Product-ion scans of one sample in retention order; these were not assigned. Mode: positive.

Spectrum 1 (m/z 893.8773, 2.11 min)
126.023 61
208.065 31
319.243 45
337.251 189
338.254 83
462.267 999
463.268 291
464.265 78
478.261 66
480.276 454
481.280 98
498.285 240
499.291 63
500.288 31

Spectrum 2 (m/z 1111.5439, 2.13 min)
126.022 43
337.253 155
462.267 999
463.270 327
464.268 64
478.260 64
480.277 796
481.279 264
482.277 54
498.287 489
499.288 146
500.290 45
516.297 125
1031.582 91

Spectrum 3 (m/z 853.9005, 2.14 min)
126.023 83
182.083 43
319.237 42
337.253 227
338.256 97
462.266 999
463.271 273
464.265 81
478.264 59
480.276 553
481.280 188
482.279 109
498.288 206
499.293 43

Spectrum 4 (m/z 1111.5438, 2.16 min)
187.109 104
337.253 147
462.266 999
463.270 401
464.267 95
478.261 126
480.277 753
481.280 297
482.276 84
498.288 428
499.291 182
514.280 90
516.295 101
1031.580 79

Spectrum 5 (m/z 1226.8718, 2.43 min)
337.252 45
355.264 675
356.267 155
373.274 999
374.277 241
375.280 34
391.284 167
392.287 46
409.293 34
817.579 64

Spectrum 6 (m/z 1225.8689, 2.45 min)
337.253 44
355.264 530
356.267 112
373.275 999
374.278 231
391.284 149
392.287 31
817.580 35

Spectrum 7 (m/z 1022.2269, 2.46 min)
159.117 31
337.252 71
338.256 47
355.263 746
356.265 210
357.270 30
373.274 999
374.277 270
375.281 54
391.283 119
392.290 46
498.291 30
817.575 33

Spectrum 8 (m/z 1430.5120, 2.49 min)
355.262 434
356.268 203
371.257 148
373.273 999
374.276 348
389.268 274
390.271 114
391.282 432
392.290 114
407.278 822
408.282 177
815.575 127
817.580 268
818.584 143

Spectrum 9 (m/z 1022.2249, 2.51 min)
159.117 42
337.252 74
355.264 704
356.267 165
373.274 999
374.277 238
375.279 33
391.284 599
392.287 159
817.578 45
818.582 30

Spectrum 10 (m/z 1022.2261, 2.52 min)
159.118 35
337.253 82
355.264 713
356.267 168
373.274 999
374.277 256
375.279 44
391.284 573
392.287 146
817.578 42

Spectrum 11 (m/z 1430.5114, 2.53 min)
337.253 60
355.263 424
356.266 125
371.260 113
373.274 999
374.276 245
375.281 42
389.269 75
391.284 719
392.288 219
407.279 155
408.281 41
817.579 199
818.583 116

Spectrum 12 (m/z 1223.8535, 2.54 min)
337.252 71
353.246 40
355.263 587
356.266 169
371.258 130
373.274 999
374.277 230
389.269 107
391.283 600
392.287 129
407.278 152
408.280 36
817.579 81
818.582 50

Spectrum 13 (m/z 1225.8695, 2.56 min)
337.251 67
355.262 533
356.267 190
371.256 147
373.273 999
374.277 254
375.280 58
389.264 129
391.284 331
392.287 87
405.262 80
407.276 156
409.291 72
817.579 43

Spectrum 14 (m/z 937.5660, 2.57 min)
337.257 117
355.263 574
356.266 108
371.256 108
373.274 554
374.275 122
389.270 136
395.293 187
397.309 868
398.314 250
413.304 999
414.307 431
415.320 915
416.323 300

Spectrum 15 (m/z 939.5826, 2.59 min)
353.245 89
355.263 380
356.263 107
373.273 999
374.275 250
395.296 209
396.299 105
397.310 565
398.312 197
399.326 142
413.305 867
414.305 254
415.318 642
416.323 235

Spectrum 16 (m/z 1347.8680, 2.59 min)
355.263 149
356.267 52
373.274 999
374.277 287
389.268 45
391.283 84
397.310 143
413.305 311
414.308 120
415.320 480
416.325 156
417.332 41
431.315 52
841.618 114

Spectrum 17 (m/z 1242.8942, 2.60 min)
355.264 70
373.275 999
374.278 208
391.285 84
426.321 254
427.325 63
799.570 40
817.582 234
818.584 112

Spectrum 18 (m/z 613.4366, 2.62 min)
147.116 64
159.119 102
161.132 117
199.148 57
213.163 75
245.153 60
247.169 187
259.169 55
261.185 91
337.252 93
355.263 973
356.266 224
373.273 999
374.277 295

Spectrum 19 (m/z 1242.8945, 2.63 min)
355.264 140
356.267 36
373.275 999
374.278 236
375.280 33
391.284 92
426.322 353
427.324 86
431.276 56
799.570 38
817.581 224
818.584 115
819.588 32

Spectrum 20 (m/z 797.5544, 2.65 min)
207.139 41
245.154 59
247.170 70
335.237 51
337.253 70
353.247 189
354.250 50
355.263 839
356.267 205
357.274 62
371.258 151
373.274 999
374.277 211
389.268 179

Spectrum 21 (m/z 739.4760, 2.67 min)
145.101 66
159.117 53
180.105 134
203.109 100
285.181 66
305.209 92
317.216 54
331.191 999
332.193 265
333.205 88
355.265 304
356.263 68
371.256 56
373.271 77

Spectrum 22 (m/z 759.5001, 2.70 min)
165.094 116
184.075 698
278.194 129
299.201 129
305.211 361
306.214 121
315.194 145
335.224 124
353.230 171
355.264 785
356.266 172
371.256 117
373.272 999
374.280 177

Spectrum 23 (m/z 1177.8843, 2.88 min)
339.269 72
357.279 999
358.282 274
359.284 37
375.288 210
376.292 61

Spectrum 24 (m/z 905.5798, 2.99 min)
309.257 577
310.264 158
337.253 276
355.263 999
356.267 212
373.273 940
374.276 300
391.284 624
392.287 163
399.319 135
413.266 155
517.348 735
518.352 142
519.365 158

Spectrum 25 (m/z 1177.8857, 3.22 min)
339.269 63
357.281 999
358.283 330
375.290 176
376.293 41
785.591 131
786.593 53

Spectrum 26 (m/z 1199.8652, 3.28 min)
413.266 372
414.270 113
415.281 999
416.284 298
417.286 61
433.291 274
434.296 86
807.573 177
808.574 95

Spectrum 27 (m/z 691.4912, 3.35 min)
195.139 102
215.180 66
221.156 77
229.193 67
243.209 69
253.194 237
282.279 106
299.200 168
321.259 72
339.269 115
355.262 82
357.279 999
358.282 242
359.285 67

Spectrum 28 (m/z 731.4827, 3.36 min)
184.075 166
321.182 780
322.186 190
323.187 35
337.237 52
339.192 999
339.246 36
340.195 240
341.198 40
357.275 41
413.267 185
414.268 84
415.281 81
433.289 47

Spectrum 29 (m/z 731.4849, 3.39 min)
177.053 78
184.074 345
282.276 73
321.183 697
322.189 181
337.230 95
339.193 999
339.251 117
340.193 202
341.204 147
413.265 291
414.268 75
415.241 77
415.282 79

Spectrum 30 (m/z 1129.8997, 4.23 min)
149.133 55
163.146 107
189.165 51
195.141 130
203.183 50
223.168 108
235.176 55
249.183 56
323.273 60
341.287 148
359.294 999
360.299 317
361.298 78
546.351 47

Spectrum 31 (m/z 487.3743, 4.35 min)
111.082 112
127.089 99
149.135 162
159.093 147
164.155 94
164.924 97
185.100 117
188.074 239
205.100 137
247.178 107
419.252 97
485.321 132
485.359 164
487.372 999

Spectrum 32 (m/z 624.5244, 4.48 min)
323.256 999
324.259 199
540.006 55
622.028 377

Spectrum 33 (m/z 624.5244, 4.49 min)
323.256 959
324.259 213
393.971 45
415.972 30
455.989 37
475.994 32
477.989 55
540.006 140
541.010 32
558.015 44
622.029 999

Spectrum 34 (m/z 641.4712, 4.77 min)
117.058 64
124.087 68
165.092 170
187.086 68
220.019 66
321.245 224
323.249 81
340.224 68
343.221 999
344.227 288
345.238 147
357.234 79
381.210 72
638.596 66

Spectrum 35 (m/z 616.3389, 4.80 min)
190.114 63
297.094 159
298.089 87
299.261 87
310.105 97
319.218 66
321.241 999
322.248 153
326.080 80
343.223 81
344.087 103
462.260 63
598.328 112
616.338 769

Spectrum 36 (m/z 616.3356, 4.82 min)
89.061 105
140.065 109
297.099 124
299.254 150
310.098 109
319.069 124
321.239 823
322.241 111
327.083 120
343.218 109
345.233 136
415.247 152
598.331 132
616.337 999

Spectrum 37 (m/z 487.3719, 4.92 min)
107.085 57
171.119 68
173.138 59
188.077 66
218.156 55
255.121 64
269.148 57
317.219 53
321.280 57
350.333 55
363.189 57
449.082 55
485.359 240
487.368 999

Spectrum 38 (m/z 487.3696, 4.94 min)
102.087 48
137.128 47
161.130 42
188.916 48
197.064 51
197.084 51
198.090 51
215.050 51
233.174 49
241.194 47
249.082 51
427.217 55
485.357 151
487.367 999

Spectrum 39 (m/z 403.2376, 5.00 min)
174.093 536
187.099 222
188.107 999
202.124 256
213.114 306
216.137 324
228.140 907
345.165 275
359.171 282
373.190 884
374.190 350
388.213 254
389.220 225
403.238 322

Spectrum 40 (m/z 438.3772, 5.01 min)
89.059 86
90.058 107
95.091 107
98.988 98
102.090 198
133.085 142
140.069 338
185.123 82
239.151 105
283.262 818
284.264 149
300.288 116
340.322 999
341.324 175

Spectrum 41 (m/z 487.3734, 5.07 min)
107.088 95
132.044 71
135.114 73
140.070 91
184.886 73
187.100 89
268.292 80
274.268 71
345.264 69
347.174 89
485.365 66
487.376 999

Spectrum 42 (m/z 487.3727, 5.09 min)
153.054 81
171.119 103
193.129 81
236.017 86
239.178 76
307.844 76
340.325 88
454.294 50
455.319 76
469.358 55
470.375 81
475.844 96
485.363 66
487.372 999

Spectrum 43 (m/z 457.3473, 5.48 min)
81.072 59
104.054 67
108.082 57
109.031 75
122.068 70
123.118 113
149.096 98
165.091 70
173.137 60
199.145 67
203.107 83
205.121 78
318.319 68
457.349 999

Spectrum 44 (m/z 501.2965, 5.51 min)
85.026 35
95.069 31
138.065 31
154.066 32
161.094 29
163.143 31
183.061 31
193.096 30
194.124 31
205.153 33
219.103 38
373.204 38
499.334 66
501.296 999

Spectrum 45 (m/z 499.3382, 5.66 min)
104.108 71
151.009 66
155.004 57
157.106 68
177.067 59
184.047 59
184.073 119
185.080 80
187.111 66
238.096 55
307.249 85
382.143 60
439.328 55
499.339 999

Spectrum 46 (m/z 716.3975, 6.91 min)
91.055 58
104.063 61
119.087 240
125.009 61
177.062 59
184.073 999
185.079 123
186.072 54
250.255 82
264.263 64
303.181 58
528.313 58
713.455 86
714.520 56

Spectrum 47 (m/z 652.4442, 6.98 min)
153.175 70
197.048 91
218.121 98
218.153 829
219.158 185
223.132 87
229.033 70
264.270 126
282.279 126
290.187 83
300.290 74
435.301 999
436.302 302
635.615 83

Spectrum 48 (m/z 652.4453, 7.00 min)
153.084 69
218.154 881
219.160 159
223.132 69
264.268 138
268.250 69
282.285 96
382.400 65
435.223 74
435.302 999
436.233 81
436.303 386
437.309 94
447.286 78

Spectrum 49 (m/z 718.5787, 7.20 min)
97.066 109
184.074 999
185.077 146
256.264 96
264.267 109
282.278 242
284.290 117
300.290 226
318.307 146
319.312 115
475.345 96
538.522 208
539.515 224
540.522 139

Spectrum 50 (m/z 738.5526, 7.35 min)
131.089 77
137.138 77
149.119 85
157.124 90
184.041 87
184.074 905
185.080 327
186.071 82
187.150 77
403.006 92
509.293 82
679.416 77
735.580 82
738.549 999

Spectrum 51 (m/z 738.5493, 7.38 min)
86.096 71
104.105 71
162.908 62
176.144 64
184.075 708
185.072 110
196.127 64
283.260 65
484.331 69
567.718 60
604.532 58
734.557 62
735.571 62
738.549 999

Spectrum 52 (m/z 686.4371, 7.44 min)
89.065 104
97.105 75
149.139 98
198.213 90
264.267 169
282.279 425
283.282 85
300.270 158
300.293 217
318.296 96
319.306 102
666.634 123
682.170 75
686.440 999

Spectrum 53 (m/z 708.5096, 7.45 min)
124.999 133
184.074 999
185.077 79
310.309 98
441.206 70
495.196 82
495.265 529
496.266 119
551.329 436
552.322 124
607.396 384
608.395 77
663.452 235
664.450 193

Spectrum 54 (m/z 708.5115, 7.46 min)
55.012 52
184.075 999
185.081 81
202.121 52
439.200 74
495.267 303
496.272 53
551.325 390
552.333 136
607.385 227
608.404 167
663.452 108
664.457 134
706.525 92

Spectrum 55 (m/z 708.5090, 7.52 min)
115.080 72
177.120 85
184.073 999
185.077 117
257.234 93
439.207 78
453.299 78
495.261 163
551.329 239
607.388 204
608.387 213
663.403 96
663.451 91
664.442 82

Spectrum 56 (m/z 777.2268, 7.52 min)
167.053 341
184.073 372
223.063 412
281.048 218
285.010 243
299.063 539
341.020 215
355.071 999
356.073 334
359.029 402
360.029 250
371.099 422
429.083 293
430.086 228

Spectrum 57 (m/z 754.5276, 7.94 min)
86.097 85
125.002 87
146.982 326
184.074 999
184.111 53
549.489 52
550.494 60
551.502 55
571.464 89
573.484 55
695.466 139
696.444 50
697.480 53
754.536 63

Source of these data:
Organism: Mus musculus
Acquired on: impact
Study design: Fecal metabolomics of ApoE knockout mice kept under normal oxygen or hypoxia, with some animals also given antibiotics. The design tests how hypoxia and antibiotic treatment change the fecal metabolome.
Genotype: ApoE knockout
Material: feces
Study: ApoE-Knockout Mice Hypoxia Antibiotics
